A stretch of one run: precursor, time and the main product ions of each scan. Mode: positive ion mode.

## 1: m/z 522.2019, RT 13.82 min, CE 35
162.9000: 7
325.0455: 87
341.2224: 3
342.0322: 16
342.8859: 100
440.0927: 2
485.1696: 3
486.7267: 8
503.2706: 6
504.2011: 8
504.8874: 5

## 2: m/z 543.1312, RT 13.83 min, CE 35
363.1285: 3
381.2326: 100

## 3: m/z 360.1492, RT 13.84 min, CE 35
127.0620: 6
144.9565: 5
162.8195: 5
180.0401: 7
198.1385: 7
258.7661: 6
276.7129: 6
288.9359: 25
306.9696: 14
316.1810: 5
323.0729: 2
324.2729: 25
324.9030: 100
342.0727: 18
342.8740: 79

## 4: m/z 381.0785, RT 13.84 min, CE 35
130.0824: 3
201.0117: 100
219.0219: 64
221.1465: 5
321.0276: 3
323.8544: 5
326.0972: 4
363.1522: 20
371.4469: 6

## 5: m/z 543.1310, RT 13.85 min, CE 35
363.1863: 3
381.1091: 100

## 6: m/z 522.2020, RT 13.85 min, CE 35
163.0269: 4
180.9295: 2
288.9469: 3
325.0622: 88
338.8957: 3
342.7775: 100
478.4328: 5
486.3867: 3
487.2435: 3
504.5259: 16

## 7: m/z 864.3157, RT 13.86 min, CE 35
367.0072: 15
370.1931: 57
478.6759: 15
514.4980: 28
598.2226: 18
714.3561: 45
736.1646: 73
777.0811: 53
846.3209: 100

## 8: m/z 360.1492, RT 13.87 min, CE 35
127.0515: 4
144.9640: 4
162.9506: 5
180.0384: 6
198.1290: 5
258.8308: 4
289.0277: 14
306.9316: 12
316.1453: 3
324.1943: 16
324.8789: 100
342.8268: 68

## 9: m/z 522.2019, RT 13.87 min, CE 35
180.8437: 3
271.2253: 3
283.2090: 3
288.8080: 6
323.8395: 3
325.0447: 100
340.9625: 3
342.3630: 61
343.0616: 82
356.8831: 2
360.4160: 4
365.4481: 4
403.1129: 3
464.8190: 2
478.2048: 6
485.2321: 2
486.1245: 4
486.9694: 6
503.1037: 4
504.6927: 21

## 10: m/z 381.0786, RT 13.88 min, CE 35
158.8571: 2
192.0334: 4
200.9229: 76
219.0598: 100
252.2709: 4
263.0175: 3
270.0752: 3
294.3609: 4
306.1615: 2
315.0459: 2
318.1383: 4
336.2955: 3
337.2646: 3
349.2363: 6
353.4119: 4
363.1288: 31
371.4149: 9
372.2086: 3

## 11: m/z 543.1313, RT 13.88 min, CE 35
363.1567: 2
381.2181: 100

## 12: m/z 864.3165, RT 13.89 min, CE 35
366.3625: 6
377.1537: 24
438.1202: 8
475.4196: 10
479.3947: 5
524.5245: 6
528.5895: 46
561.3829: 11
611.4467: 100
617.3659: 15
660.1909: 27
731.6006: 22
819.3415: 9
824.2380: 6

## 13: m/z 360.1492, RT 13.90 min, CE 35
147.0226: 3
180.1121: 4
213.1359: 5
215.0311: 3
223.1003: 9
231.0438: 3
244.2583: 7
245.2224: 4
259.0912: 6
270.1472: 100
272.0135: 3
279.0994: 4
289.1447: 4
294.1914: 20
307.0894: 7
324.1938: 49
324.8970: 23
341.1703: 9
342.2176: 35
342.9529: 20
350.7512: 3
351.3590: 3

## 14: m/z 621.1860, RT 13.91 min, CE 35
181.1979: 24
310.7347: 19
322.9653: 23
353.0955: 25
362.1371: 42
405.9480: 19
417.3613: 33
485.3757: 19
487.3824: 25
488.3233: 80
489.7504: 58
491.2496: 81
491.9914: 26
545.2272: 19
549.3959: 20
556.0335: 36
562.2223: 23
577.1217: 21
591.4653: 21
599.4695: 31
602.3914: 100
603.3323: 86

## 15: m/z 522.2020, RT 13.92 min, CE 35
183.1134: 35
249.1125: 46
285.7888: 31
313.1818: 25
316.2751: 32
325.9173: 15
346.3688: 47
359.7239: 24
371.4282: 13
375.1883: 27
389.6724: 20
390.3162: 54
393.2302: 100
432.3828: 18
433.2343: 17
455.4095: 16
457.9720: 13
466.5153: 16
486.1876: 32
499.8852: 46
503.3577: 100
504.2332: 77

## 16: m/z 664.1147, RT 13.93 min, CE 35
232.1402: 5
428.2340: 4
524.1447: 97
542.1126: 100

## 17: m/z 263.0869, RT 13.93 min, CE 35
147.0017: 3
217.1159: 4
227.0663: 12
227.9987: 31
245.0589: 100
246.0250: 30

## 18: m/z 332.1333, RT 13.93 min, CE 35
107.9510: 3
152.0427: 7
170.1231: 9
314.1581: 100

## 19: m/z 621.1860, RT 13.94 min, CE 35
298.8740: 17
331.1232: 22
359.0705: 21
360.4388: 22
361.3546: 39
362.2455: 15
404.2045: 9
439.0790: 30
455.2298: 15
457.3981: 17
475.1790: 11
482.2894: 13
487.5521: 21
488.2134: 16
489.3130: 63
490.2528: 26
491.3187: 100
492.3010: 14
558.2773: 10
577.7225: 17
602.4820: 74
603.3083: 23

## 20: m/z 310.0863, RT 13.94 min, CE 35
130.0151: 7
145.9735: 3
163.9417: 24
180.9662: 100
235.1020: 16
244.7356: 2
271.8411: 2
277.7038: 4
291.1971: 3
292.2237: 6

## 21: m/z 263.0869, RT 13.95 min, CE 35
147.1082: 4
217.1203: 4
227.1720: 17
228.0013: 34
245.0560: 100
246.0101: 31

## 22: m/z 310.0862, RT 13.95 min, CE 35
130.0272: 6
145.9777: 2
164.0309: 23
180.9478: 100
235.1154: 15
244.7390: 3
271.7069: 2
277.7301: 3
291.2061: 3
292.1356: 6
300.6897: 6

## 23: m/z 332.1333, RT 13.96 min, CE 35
108.1056: 2
152.0093: 6
170.0254: 8
314.1991: 100

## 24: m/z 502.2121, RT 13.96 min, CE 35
159.1177: 23
163.0797: 22
204.8173: 75
222.7539: 13
280.2396: 13
287.9142: 19
304.2383: 9
307.9789: 6
320.9884: 100
322.2808: 6
339.0745: 73
340.0720: 16
355.1271: 13
357.0636: 7
383.0974: 7
384.7716: 7
395.1045: 9
455.9134: 25
466.5577: 12
482.3824: 16
483.4854: 14
484.2265: 69

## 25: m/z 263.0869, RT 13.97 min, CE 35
147.0770: 4
217.0595: 4
227.1556: 17
228.0138: 43
245.0513: 100
246.0822: 33

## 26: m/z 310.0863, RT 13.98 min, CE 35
130.0489: 6
146.0201: 3
164.0351: 24
180.9796: 100
235.0144: 17
277.7047: 3
291.0982: 3
292.0760: 6
300.7564: 6

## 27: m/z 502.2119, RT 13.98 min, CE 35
163.1136: 15
204.9914: 25
208.9616: 9
222.7607: 35
262.9095: 15
280.2027: 10
300.7514: 9
302.0007: 10
304.2621: 19
309.2862: 100
310.0211: 75
321.0562: 65
338.9161: 67
340.0984: 30
356.2432: 33
368.4100: 22
440.4388: 11
456.2457: 51
457.1077: 16
465.8510: 10
483.5578: 19
484.2573: 43

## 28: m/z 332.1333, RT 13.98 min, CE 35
108.0180: 3
152.0867: 8
170.1057: 9
314.1649: 100

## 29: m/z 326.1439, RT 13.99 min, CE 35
118.0615: 100
268.2015: 4
269.1736: 13
308.1444: 6

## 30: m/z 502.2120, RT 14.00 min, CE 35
159.0958: 8
163.9759: 6
205.0236: 100
231.2539: 7
245.1373: 6
247.0190: 7
287.1593: 7
303.0746: 17
310.2422: 49
321.2441: 51
325.7626: 6
330.7820: 7
338.9949: 75
339.6804: 15
372.3396: 9
403.2097: 9
415.2514: 17
437.4764: 22
456.1739: 65
465.8305: 15
483.1848: 10
484.1935: 9

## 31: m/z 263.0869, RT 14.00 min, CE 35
147.0428: 4
217.0677: 4
227.1314: 15
228.0982: 37
245.0494: 100
246.0885: 30

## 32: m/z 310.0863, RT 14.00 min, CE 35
129.9937: 7
145.9834: 3
163.9865: 26
181.0036: 100
235.0227: 17
277.6985: 4
291.0872: 3
292.1776: 7
300.6771: 7

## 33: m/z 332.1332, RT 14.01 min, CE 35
108.1105: 2
152.0377: 7
170.0885: 10
314.1559: 100

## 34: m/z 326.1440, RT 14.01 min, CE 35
118.0673: 28
213.2425: 5
268.1769: 23
269.1703: 100
270.2646: 20
290.0814: 3
298.2101: 3
308.1541: 14
309.3067: 3

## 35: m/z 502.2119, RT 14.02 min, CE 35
162.9030: 15
205.0383: 19
231.1612: 8
261.2758: 8
269.1899: 8
280.1902: 10
302.8759: 10
305.1078: 8
309.3305: 59
310.1141: 31
320.9691: 100
322.2045: 9
326.2338: 7
338.9849: 44
340.2365: 19
356.4236: 13
368.1587: 8
372.9707: 14
415.2054: 25
456.0057: 20
466.2835: 14
484.2996: 74

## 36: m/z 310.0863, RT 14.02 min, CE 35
129.9719: 9
145.9707: 3
163.9461: 27
181.0323: 100
235.0970: 15
244.7483: 2
271.7047: 3
277.7034: 4
291.1024: 3
292.1124: 7
300.6980: 8

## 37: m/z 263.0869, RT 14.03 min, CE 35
147.0565: 4
217.0959: 4
227.1755: 17
228.0820: 38
245.0650: 100
246.0175: 31

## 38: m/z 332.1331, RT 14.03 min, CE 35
108.0013: 2
135.9640: 2
152.0167: 7
170.0930: 10
314.2051: 100

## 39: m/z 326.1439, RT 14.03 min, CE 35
118.0788: 8
212.2318: 3
213.0703: 3
233.0137: 3
264.1213: 2
268.2199: 23
269.1976: 100
270.2650: 20
280.0714: 2
290.2585: 2
308.2679: 8
309.3065: 4

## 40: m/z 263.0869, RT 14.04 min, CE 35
147.0908: 4
217.1202: 4
227.1725: 20
228.0138: 42
245.0559: 100
246.0033: 36

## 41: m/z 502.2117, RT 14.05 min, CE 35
205.1531: 6
244.1265: 3
303.6938: 4
308.2278: 3
309.3497: 100
310.2019: 7
320.1714: 3
320.8431: 8
333.9345: 3
339.0008: 18
340.0919: 5
359.0394: 3
372.0865: 4
412.4133: 3
413.0413: 3
415.1884: 4
456.2138: 9
469.9047: 3
479.9547: 3
483.3443: 5
484.3414: 17
485.2208: 3

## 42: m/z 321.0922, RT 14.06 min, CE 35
192.0413: 4
275.0125: 3
285.0580: 13
286.0721: 18
303.0390: 100
304.1322: 19

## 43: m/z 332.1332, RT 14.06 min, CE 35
108.0586: 2
135.9776: 2
152.0679: 7
170.0186: 9
314.1716: 100

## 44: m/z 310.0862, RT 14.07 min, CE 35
130.0052: 8
145.9710: 2
163.9369: 24
180.9850: 100
235.0889: 15
244.8259: 3
271.7477: 2
291.2122: 3
292.1421: 7

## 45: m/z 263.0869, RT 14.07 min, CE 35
147.0514: 4
216.9989: 4
227.0083: 15
227.9759: 44
245.0321: 100
246.0909: 33

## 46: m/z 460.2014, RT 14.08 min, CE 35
144.9626: 13
163.0486: 11
212.2333: 7
245.1463: 23
246.2397: 9
248.9341: 6
280.0434: 58
288.8429: 21
297.2172: 15
297.9092: 100
306.9132: 7
324.8809: 49
338.8293: 5
343.0106: 7
407.0605: 8
413.1273: 7
414.1401: 12
416.3801: 20
424.7950: 14
441.6903: 16
442.4153: 21
443.3531: 6

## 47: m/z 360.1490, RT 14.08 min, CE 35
126.9711: 5
144.8944: 4
162.8972: 6
166.9797: 6
179.9778: 5
185.0000: 27
186.1182: 4
197.1071: 3
198.0494: 9
213.0978: 3
223.1807: 3
259.1823: 4
270.2049: 24
276.7713: 6
289.0118: 14
294.1485: 9
306.7944: 11
314.0331: 3
324.1307: 24
324.9696: 100
341.1554: 9
342.7539: 83

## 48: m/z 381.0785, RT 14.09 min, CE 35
130.0005: 7
200.9638: 100
202.1129: 5
218.1028: 7
219.0605: 83
226.0779: 6
228.1125: 15
251.2092: 13
252.3164: 15
262.1204: 7
263.1411: 67
264.1925: 9
290.1982: 9
291.0182: 8
292.1701: 11
293.1902: 19
320.8129: 7
334.2499: 8
345.1057: 29
358.0713: 6
362.2811: 22
363.2019: 80

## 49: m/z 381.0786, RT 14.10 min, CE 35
129.9158: 7
161.9990: 5
201.0517: 63
219.0797: 100
228.0725: 9
234.0967: 5
249.0373: 6
251.1724: 7
252.1462: 7
263.1581: 39
264.1394: 4
293.2079: 15
314.1563: 9
319.1996: 11
321.1915: 6
335.0297: 5
336.1215: 7
345.1120: 10
347.7004: 4
349.1247: 9
362.2687: 15
363.0974: 64

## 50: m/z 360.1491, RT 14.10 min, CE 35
126.9684: 4
144.9869: 4
162.8683: 4
167.0056: 5
180.0438: 6
185.0947: 24
186.0757: 4
198.0564: 7
223.1286: 4
258.9843: 6
270.2316: 26
288.9601: 18
294.2469: 6
305.9459: 3
306.8792: 11
314.1674: 4
323.3065: 4
324.1440: 17
324.9279: 100
341.2549: 9
342.1391: 20
342.9479: 71

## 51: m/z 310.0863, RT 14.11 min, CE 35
130.0505: 10
145.9854: 3
163.9541: 24
180.9804: 100
235.0999: 16
244.7355: 4
277.7394: 5
291.0833: 4
292.1434: 9
300.7023: 9

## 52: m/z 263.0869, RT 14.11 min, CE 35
133.9993: 2
147.1142: 5
217.0674: 4
227.1692: 18
228.0022: 39
245.0018: 100
246.0772: 33

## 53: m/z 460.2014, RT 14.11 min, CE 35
144.9801: 13
152.0370: 6
162.8780: 17
231.2200: 8
245.1845: 21
258.8340: 12
279.9301: 78
288.7787: 25
296.8416: 9
297.9950: 100
306.8742: 12
320.7636: 8
324.7435: 48
327.0928: 6
328.2136: 14
395.7899: 8
406.9917: 14
413.9879: 10
416.3434: 20
424.4260: 5
441.1752: 14
442.2284: 14

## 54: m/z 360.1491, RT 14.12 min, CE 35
127.0786: 6
144.8618: 4
163.0047: 7
167.0096: 4
180.0211: 6
185.0834: 20
186.0232: 3
198.0388: 7
213.0525: 3
258.8904: 6
270.1095: 16
276.7916: 5
288.9883: 24
294.2200: 3
306.2172: 3
307.0475: 13
313.0588: 3
314.0771: 3
324.2094: 23
324.8738: 100
341.1264: 9
342.7216: 85

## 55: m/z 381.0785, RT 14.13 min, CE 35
129.8858: 3
172.0786: 3
201.0560: 100
216.2234: 7
219.0500: 85
234.2758: 3
249.1226: 4
252.1869: 17
262.1172: 5
262.9621: 30
275.2184: 3
278.8183: 4
289.2221: 7
293.2035: 14
312.8009: 4
314.0757: 18
318.1821: 9
335.3494: 3
344.7971: 14
362.1780: 14
363.1024: 31
371.0316: 8

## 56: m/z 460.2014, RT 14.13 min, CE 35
144.8729: 9
151.9882: 6
162.9592: 9
230.9868: 5
245.2010: 22
246.3001: 7
258.8038: 6
276.7040: 5
279.9532: 73
288.8898: 20
297.8750: 100
306.8130: 6
324.8051: 49
342.9139: 7
369.1945: 8
378.2579: 6
414.1843: 8
415.2099: 8
416.4914: 17
424.5197: 11
441.3297: 9
442.2881: 14

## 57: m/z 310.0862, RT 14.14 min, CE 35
130.0796: 10
146.0302: 3
163.9919: 26
180.9875: 100
235.0488: 18
244.7342: 3
277.7304: 7
291.0901: 3
292.1372: 9
301.2542: 2

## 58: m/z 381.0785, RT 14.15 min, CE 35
129.9934: 7
162.0744: 5
176.9540: 6
201.0791: 80
219.0995: 100
233.7695: 4
251.1765: 13
252.0985: 7
263.1964: 18
264.1490: 3
291.0407: 5
293.0886: 21
305.3357: 6
306.0962: 5
314.0596: 4
315.8596: 5
319.0165: 5
320.9894: 4
344.1880: 5
345.3154: 5
363.2052: 33
364.1767: 4

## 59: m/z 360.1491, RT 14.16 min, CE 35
126.9944: 6
145.0436: 3
162.9359: 7
180.0397: 6
185.0695: 3
198.0319: 8
259.1813: 3
270.1120: 13
276.8725: 5
288.9225: 22
293.1494: 3
306.8639: 15
314.0916: 3
324.2299: 28
324.9035: 100
341.1556: 4
341.7898: 2
342.8215: 90

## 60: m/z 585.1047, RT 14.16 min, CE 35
253.1412: 3
320.7265: 4
342.6550: 8
344.8605: 7
358.4296: 13
363.0127: 4
377.1840: 4
381.2593: 100
399.2751: 3
402.2469: 4
405.2510: 11
409.2126: 21
423.2662: 16
456.3002: 6
480.1478: 3
493.1562: 20
523.1571: 12
529.8513: 3
539.3525: 7
549.1851: 3
566.2761: 5
567.2437: 26

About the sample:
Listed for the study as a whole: Petroselinum crispum, blank sample
Acquired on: LTQ-FT (Thermo Fisher Scientific)
Sample: treatment: cultivation shelf grown, 34S labeled; cultivar: Paramount; organism: Petroselinum crispum
Project: LC-MS analysis of parsley
